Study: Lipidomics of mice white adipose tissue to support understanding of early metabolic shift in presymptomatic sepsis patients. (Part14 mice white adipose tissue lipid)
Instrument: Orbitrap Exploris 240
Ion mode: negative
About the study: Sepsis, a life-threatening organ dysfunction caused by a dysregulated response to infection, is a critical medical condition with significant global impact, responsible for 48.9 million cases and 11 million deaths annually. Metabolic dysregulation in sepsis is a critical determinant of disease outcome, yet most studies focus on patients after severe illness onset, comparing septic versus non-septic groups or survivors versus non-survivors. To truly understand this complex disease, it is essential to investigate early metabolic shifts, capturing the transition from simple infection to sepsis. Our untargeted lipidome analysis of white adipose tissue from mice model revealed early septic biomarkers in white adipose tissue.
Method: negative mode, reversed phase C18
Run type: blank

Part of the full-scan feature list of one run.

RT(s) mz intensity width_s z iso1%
353 634.761 2.3e4 8 - -
353 304.941 2.3e4 17 - -
353 774.809 3.1e4 15 - -
353 305.215 2.2e4 9 - -
354 248.850 2.2e4 5 - -
355 446.846 4.1e4 35 - -
355 445.109 2.5e4 9 - -
355 227.496 2.2e4 23 - -
355 361.889 3.3e4 14 - -
356 492.831 2.7e4 21 - -
356 573.789 2.6e4 7 - -
356 454.135 2.5e4 6 - -
357 506.132 3.2e4 10 - -
357 635.760 3.1e4 45 - -
358 299.919 2.4e4 23 - -
358 722.795 2.3e4 23 - -
359 367.907 3.3e4 10 - -
359 227.932 2.2e4 11 - -
359 227.796 4.6e4 2 - -
359 395.908 2.9e4 31 - -
360 279.857 3.5e4 13 - -
360 603.809 3.0e4 4 - -
360 566.836 2.5e4 59 - -
361 354.913 2.7e4 17 - -
361 696.796 2.5e4 5 - -
361 660.824 2.4e4 23 - -
361 575.180 2.4e4 5 - -
362 359.871 3.4e4 48 - -
362 634.761 3.0e4 15 - -
362 223.848 2.4e4 16 - -
362 250.847 2.3e4 7 - -
363 631.817 3.5e4 18 - -
363 520.832 2.7e4 15 - -
363 306.919 2.6e4 25 - -
363 573.789 2.6e4 35 - -
363 221.852 2.5e4 7 - -
363 628.806 2.5e4 5 - -
363 208.937 2.3e4 9 - -
364 457.879 3.2e4 79 - -
364 250.145 3.1e4 47 - -
